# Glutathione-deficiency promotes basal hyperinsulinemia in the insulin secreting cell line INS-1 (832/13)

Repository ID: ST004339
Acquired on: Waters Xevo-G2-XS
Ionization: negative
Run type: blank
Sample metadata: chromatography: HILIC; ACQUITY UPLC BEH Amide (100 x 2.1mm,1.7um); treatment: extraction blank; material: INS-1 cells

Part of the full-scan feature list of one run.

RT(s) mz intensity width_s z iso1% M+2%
318 803.963 4.2e3 4 - - -
318 811.959 4.0e3 3 - - -
318 770.960 4.0e3 4 - - -
318 695.962 3.8e3 4 - - -
318 966.947 3.7e3 5 - - -
318 1020.951 3.6e3 3 1 73 -
318 1182.931 3.6e3 3 - - -
318 1114.937 3.3e3 4 - - -
318 938.951 3.1e3 3 - - -
318 893.963 3.0e3 3 - - -
318 729.956 3.0e3 4 - - -
318 343.030 3.0e3 2 - - -
318 819.469 2.8e3 3 - - -
318 1129.946 2.8e3 2 - - -
318 328.983 1.8e4 8 - - -
318 628.964 1.4e4 6 1 17 -
318 141.290 1.1e4 3 - - -
318 396.971 1.0e4 7 - - -
318 696.978 7.7e3 6 - - -
318 762.960 5.9e3 5 1 53 -
318 614.982 5.1e3 7 - - -
318 965.935 3.8e3 4 - - -
318 1088.945 3.6e3 2 - - -
318 931.942 3.2e3 3 - - -
318 478.973 9.7e3 7 - - -
318 628.117 6.9e3 3 - - -
318 898.939 5.1e3 5 - - -
318 711.971 4.0e3 5 - - -
318 1006.937 3.8e3 3 - - -
318 710.125 3.4e3 3 - - -
318 1100.922 3.2e3 3 1 51 -
318 804.952 3.0e3 4 - - -
319 672.989 1.6e4 2 - - -
319 524.131 1.5e4 3 1 21 -
319 606.136 1.2e4 3 1 22 -
319 754.995 9.0e3 4 - - -
319 546.114 7.7e3 3 - - -
319 688.144 7.6e3 3 1 23 -
319 830.946 6.3e3 3 - - -
319 532.979 4.6e3 7 - - -
319 464.112 4.6e3 3 - - -
319 770.143 4.2e3 2 - - -
319 764.977 3.5e3 2 - - -
319 884.951 3.0e3 4 - - -
319 277.994 2.9e3 5 - - -
319 442.129 2.8e4 3 1 15 -
319 592.120 7.4e3 3 - - -
319 401.097 6.7e3 6 - - -
319 674.123 5.8e3 2 - - -
319 382.109 4.6e3 3 - - -
319 614.100 3.5e3 2 - - -
319 532.102 3.5e3 2 - - -
319 924.932 2.9e3 3 - - -
319 278.124 1.6e4 3 - - -
319 428.113 9.3e3 2 - - -
319 158.081 8.0e3 3 - - -
319 510.115 7.2e3 2 - - -
319 764.970 3.8e3 6 - - -
319 748.944 3.7e3 5 1 36 -
319 368.975 3.5e3 11 - - -
319 680.956 3.2e3 6 1 52 -
319 450.976 3.2e3 10 - - -
319 346.109 1.5e4 3 - - -
319 112.984 9.8e3 5 - - -
319 211.074 6.9e3 5 - - -
319 181.008 3.6e3 8 - - -
319 392.095 3.2e3 5 - - -
319 578.098 2.9e3 1 - - -
320 217.109 2.3e4 4 - - -
320 253.093 5.3e3 3 - - -
320 482.116 4.3e3 3 - - -
320 270.093 3.5e3 3 - - -
320 468.099 3.4e3 2 - - -
320 198.074 3.4e3 4 - - -
320 314.966 3.3e3 10 - - -
320 246.981 1.2e4 13 - - -
320 118.040 8.7e3 2 - - -
320 326.097 5.3e3 2 - - -
320 221.028 4.8e3 3 - - -
320 280.091 4.4e3 1 - - -
320 218.109 3.4e3 2 - - -
321 670.131 3.7e3 3 1 31 -
321 574.107 3.4e3 3 1 33 -
322 506.126 1.5e4 3 1 22 -
322 446.103 1.1e4 3 1 20 -
322 588.132 7.3e3 3 1 26 -
322 492.108 6.7e3 3 1 19 -
322 610.110 4.8e3 3 1 27 -
322 528.103 3.8e3 3 1 26 -
322 410.105 1.7e4 3 1 18 4
322 403.068 3.5e3 3 - - -
322 222.076 2.3e4 3 - - -
322 298.129 2.3e4 3 1 18 -
322 160.075 7.5e3 3 1 14 -
322 202.086 4.1e3 3 - - -
322 485.072 3.2e3 3 - - -
322 321.066 3.2e3 3 - - -
323 239.065 2.1e4 3 1 11 -
323 157.061 1.0e4 3 - - -
323 400.110 1.0e4 6 - - -
323 196.993 9.6e3 6 - - -
323 225.049 7.1e3 3 1 16 -
323 337.115 5.9e3 2 - - -
323 386.083 5.0e3 6 - - -
323 180.065 4.5e3 18 - - -
323 91.049 4.0e3 3 - - -
323 134.046 3.9e3 6 - - -
323 438.161 3.9e3 2 - - -
323 522.172 3.7e3 2 - - -
323 417.141 3.6e3 4 - - -
323 485.077 3.3e3 3 - - -
323 242.037 1.3e4 4 - - -
323 179.044 3.5e3 4 - - -
324 334.140 3.7e3 16 1 23 -
325 190.037 2.9e3 28 - - -
325 116.070 4.2e3 16 - - -
325 263.013 3.9e3 2 - - -
325 322.068 1.6e4 6 1 13 8
325 204.970 3.1e3 6 - - -
326 172.956 2.2e4 7 - - -
326 154.946 1.2e4 7 - - -
326 201.024 7.5e3 33 1 21 -
327 279.091 5.8e3 5 1 22 -
327 187.107 9.5e3 4 - - -
327 249.080 4.3e3 5 - - -
329 186.086 2.4e4 3 - - -
329 446.065 5.6e3 5 - - -
329 168.076 4.7e3 4 - - -
329 528.066 3.1e3 4 - - -
329 364.057 7.5e3 4 - - -
329 594.138 4.5e3 3 1 33 -
329 432.046 3.1e3 3 - - -
329 587.103 3.1e3 4 1 31 -
329 491.081 3.1e3 3 - - -
330 378.130 1.8e4 3 1 15 8
330 505.098 6.6e3 3 1 18 -
330 327.128 5.5e3 3 1 24 -
330 140.031 5.5e3 4 - - -
330 564.138 5.2e3 3 - - -
330 314.080 3.0e3 3 - - -
330 400.125 1.4e4 2 - - -
330 341.093 1.0e4 3 - - -
330 454.184 8.2e3 3 - - -
330 423.095 7.8e3 2 - - -
330 482.131 5.8e3 3 - - -
330 263.100 5.3e3 7 - - -
330 222.034 4.4e3 6 - - -
330 419.161 3.5e3 3 - - -
330 541.161 3.3e3 2 - - -
330 304.040 3.2e3 5 - - -
330 363.075 3.1e3 3 - - -
330 74.023 1.1e4 3 - - -
330 481.186 6.2e3 3 - - -
330 419.166 3.6e3 3 1 25 -
330 203.027 2.3e4 7 1 6 -
330 298.102 4.5e3 4 - - -
330 176.008 2.9e3 6 - - -
331 145.061 3.2e3 3 - - -
332 187.097 1.5e4 3 - - -
332 223.020 3.6e3 2 - - -
332 268.092 3.7e3 3 - - -
334 292.102 5.5e3 3 - - -
335 252.098 2.1e4 6 - - -
335 249.080 5.0e3 7 - - -
335 217.109 3.6e4 6 - - -
335 313.079 3.0e4 4 1 15 10
335 279.091 5.5e3 8 - - -
335 156.011 3.6e3 20 - - -
336 360.137 2.1e4 3 1 19 -
336 359.140 4.9e3 3 - - -
336 268.095 3.1e3 3 - - -
336 255.232 6.0e3 21 1 19 -
338 232.925 8.6e3 18 - - -
339 156.026 6.4e3 4 - - -
339 146.964 3.2e3 20 - - -
339 162.029 1.5e4 19 - - -
339 165.039 1.4e4 5 - - -
339 215.065 4.5e3 3 - - -
339 239.087 5.8e3 20 - - -
340 469.159 2.9e3 15 - - -
340 198.086 2.8e4 2 1 8 -
340 455.185 1.5e4 2 1 19 4
340 357.137 1.2e4 3 1 13 -
340 232.922 8.5e3 3 - - -
340 476.178 7.0e3 2 1 27 -
340 400.111 4.4e3 7 - - -
340 216.362 3.0e3 2 - - -
340 298.101 6.3e3 3 1 18 -
340 218.103 5.3e3 3 - - -
340 346.162 5.1e3 4 1 21 -
342 151.098 3.5e3 4 - - -
342 177.078 1.1e4 4 - - -
342 248.973 8.0e3 25 - - -
345 387.112 3.0e3 3 - - -
345 377.084 3.6e4 3 1 13 31
345 460.165 2.1e4 3 1 18 6
346 579.208 1.8e4 3 1 24 9
346 401.129 8.7e3 3 - - -
346 215.114 7.3e3 3 - - -
346 506.154 2.6e4 2 1 18 10
347 535.181 1.7e4 2 1 21 11
347 208.049 4.7e3 3 - - -
347 172.071 4.5e3 4 - - -
347 164.037 2.1e4 3 - - -
347 338.063 1.5e4 2 1 13 -
347 469.143 6.8e3 2 1 27 18
347 305.080 4.4e3 3 - - -
347 173.080 3.8e3 2 - - -
347 191.049 3.6e3 3 - - -
347 440.106 3.6e3 2 1 28 -
347 453.145 3.0e3 3 - - -
347 278.042 1.2e4 3 - - -
347 249.015 9.4e3 2 - - -
347 335.089 7.0e3 3 - - -
347 513.169 4.3e3 2 - - -
347 191.046 3.7e3 3 - - -
347 380.093 3.7e3 3 - - -
347 275.066 3.3e3 3 - - -
347 290.087 3.1e3 6 - - -
347 234.130 2.9e3 3 - - -
348 172.956 2.5e4 15 - - -
348 154.946 1.5e4 14 - - -
348 322.068 1.2e4 17 - - -
348 398.121 4.5e3 10 1 26 -
348 529.158 4.0e3 2 - - -
348 76.968 3.7e3 26 - - -
348 165.018 8.5e3 2 - - -
348 196.993 7.8e3 13 - - -
348 121.027 4.1e3 2 - - -
348 355.117 1.3e4 2 - - -
348 286.103 9.1e3 2 - - -
349 487.175 1.7e4 2 1 20 -
349 361.117 1.4e4 2 1 14 -
349 421.136 1.2e4 1 1 14 9
349 446.176 4.9e3 13 - - -
349 340.123 3.6e3 3 - - -
349 363.137 3.4e3 2 - - -
349 268.128 2.9e3 4 - - -
349 332.091 2.9e4 2 1 16 -
349 460.189 4.3e3 11 - - -
349 370.159 3.0e3 13 - - -
349 167.042 1.7e4 9 - - -
350 203.020 4.2e3 13 - - -
350 296.086 6.6e3 6 - - -
350 381.102 4.0e3 5 1 26 -
350 295.100 3.2e3 13 - - -
350 359.124 8.8e3 3 1 24 -
350 563.166 4.4e3 6 1 27 -
350 287.125 3.3e3 6 - - -
350 899.268 2.9e3 5 - - -
351 314.288 3.6e4 5 - - -
351 649.215 1.6e4 4 1 26 5
351 817.267 1.5e4 3 1 30 8
351 221.092 1.2e4 2 1 13 -
351 395.114 9.7e3 6 1 17 -
351 985.320 8.0e3 3 1 37 11
351 118.040 7.9e3 7 - - -
351 239.090 7.2e3 4 - - -
351 288.091 7.1e3 3 - - -
351 1153.371 6.0e3 3 1 40 14
351 333.087 5.0e3 1 - - -
351 145.859 2.6e4 3 - - -
351 238.094 1.6e4 13 - - -
351 101.071 9.6e3 4 - - -
351 288.087 7.1e3 3 - - -
351 329.086 6.7e3 5 1 14 -
351 125.034 5.1e3 4 - - -
351 84.044 4.6e3 3 - - -
351 269.216 4.0e3 3 - - -
351 270.221 6.6e3 2 - - -
351 459.168 3.9e3 3 - - -
351 438.273 3.6e3 5 - - -
351 731.218 3.5e3 5 - - -
352 508.195 5.0e3 9 - - -
352 167.995 4.6e3 4 - - -
353 269.162 4.6e3 2 - - -
354 104.034 2.8e4 4 1 4 -
354 186.035 3.8e3 7 - - -
354 423.254 3.5e3 3 - - -
354 74.023 2.9e3 5 - - -
354 186.039 3.6e3 6 - - -
355 303.111 1.7e4 4 1 10 -
355 299.097 8.7e3 4 - - -
355 302.107 3.0e3 4 - - -
355 110.071 3.3e3 7 - - -
355 135.056 3.1e3 4 - - -
356 137.034 6.2e3 8 - - -
357 251.097 7.2e3 3 - - -
357 93.044 4.9e3 8 1 9 -
357 136.050 3.8e3 7 - - -
357 328.132 3.5e3 4 - - -
357 248.970 7.1e3 2 - - -
357 155.063 2.0e4 8 - - -
358 160.081 4.2e3 6 - - -
358 231.044 3.3e3 3 - - -
358 203.024 3.0e3 3 - - -
358 358.122 2.5e4 5 - - -
358 286.103 6.2e3 4 - - -
359 118.048 1.1e4 6 - - -
359 248.063 8.1e3 4 - - -
359 355.111 4.5e3 3 - - -
359 190.071 1.4e4 6 1 8 -
359 166.062 8.3e3 4 - - -
359 107.048 6.6e3 3 - - -
359 188.044 5.5e3 3 - - -
359 481.195 4.2e3 3 - - -
360 239.040 2.0e4 6 1 9 -
360 379.122 3.7e3 3 - - -
360 367.122 1.1e4 5 1 17 6
360 414.141 9.1e3 6 1 20 -
360 232.925 2.9e3 7 1 23 -
361 154.946 8.6e3 6 - - -
361 288.087 3.7e3 3 - - -
362 328.111 2.8e4 2 1 13 -
362 337.114 1.9e4 2 - - -
362 469.156 1.3e4 3 1 19 -
362 407.129 7.9e3 2 - - -
362 249.103 5.9e3 3 - - -
362 493.164 2.5e4 5 1 16 4
362 373.121 1.9e4 5 1 14 -
362 242.076 9.3e3 3 - - -
362 421.143 5.6e3 5 - - -
362 316.114 4.6e3 3 1 19 -
362 301.099 3.9e3 5 - - -
363 595.229 2.9e3 5 - - -
363 116.034 1.8e4 4 1 5 -
363 218.067 1.5e4 4 1 10 -
363 583.639 9.5e3 2 - - -
363 1189.384 9.2e3 2 1 45 16
363 348.088 8.1e3 4 - - -
363 518.203 5.4e3 3 1 20 13
363 98.060 5.0e3 4 - - -
363 599.169 3.7e3 4 1 28 15
363 665.203 3.4e3 4 1 31 -
363 766.247 7.9e3 3 1 28 -
363 463.372 7.1e3 3 - - -
363 302.086 5.2e3 5 - - -
363 605.180 4.5e3 4 1 31 -
363 158.081 2.9e3 5 - - -
364 187.108 4.1e3 4 - - -
364 200.093 2.9e3 5 - - -
364 490.200 5.5e3 3 - - -
365 245.038 1.3e4 8 1 8 -
365 420.140 6.3e3 6 - - -
365 540.184 1.5e4 7 1 21 11
365 366.084 5.1e3 7 - - -
365 156.011 3.6e3 56 - - -
365 480.189 3.1e3 6 - - -
366 581.213 3.1e3 3 1 35 -
366 255.232 6.4e3 26 - - -
366 476.184 5.3e3 3 1 25 -
368 359.125 5.0e3 5 1 33 -
368 173.091 4.1e3 5 - - -
368 248.973 8.2e3 20 - - -
368 313.114 5.7e3 9 - - -
369 425.127 2.9e3 3 - - -
369 331.113 6.5e3 11 - - -
370 239.078 3.5e4 3 1 10 -
370 161.045 1.3e4 3 - - -
370 137.034 3.0e3 12 - - -
370 322.112 1.1e4 7 1 17 -
370 238.094 9.5e3 17 - - -
370 366.109 9.4e3 3 - - -
370 225.061 6.1e3 3 1 15 -
370 215.033 6.0e3 2 - - -
370 221.013 5.1e3 3 - - -
370 460.155 4.4e3 2 1 26 15
370 681.244 4.0e3 2 - - -
370 258.108 1.1e4 3 - - -
370 463.132 5.8e3 3 - - -
370 405.142 3.5e3 11 - - -
370 546.202 3.3e3 3 1 27 -
371 248.973 7.9e3 9 - - -
371 398.121 5.6e3 8 - - -
371 254.199 3.9e3 3 - - -
372 218.061 4.2e3 2 - - -
372 496.164 3.3e3 7 - - -
372 227.112 8.7e3 3 - - -
372 162.030 4.3e3 12 - - -
373 196.993 1.3e4 13 1 14 11
373 174.954 2.9e3 8 - - -
373 154.946 2.1e4 12 - - -
373 406.150 5.7e3 3 - - -
374 230.040 1.1e4 7 - - -
374 173.957 3.3e3 13 - - -
374 172.957 3.6e4 12 - - -
374 239.040 1.6e4 5 - - -
374 292.891 3.1e3 7 - - -
374 232.925 1.2e4 8 - - -
375 322.068 9.0e3 4 - - -
375 240.130 4.1e3 2 - - -
375 121.031 1.6e4 2 - - -
375 117.018 5.7e3 2 - - -
375 118.047 4.2e3 8 - - -
376 280.101 3.5e4 4 - - -
376 326.091 2.5e4 3 1 14 7
376 425.121 5.0e3 12 1 32 -
376 540.184 3.8e3 2 - - -
376 120.027 3.2e3 2 - - -
376 539.169 4.0e3 2 - - -
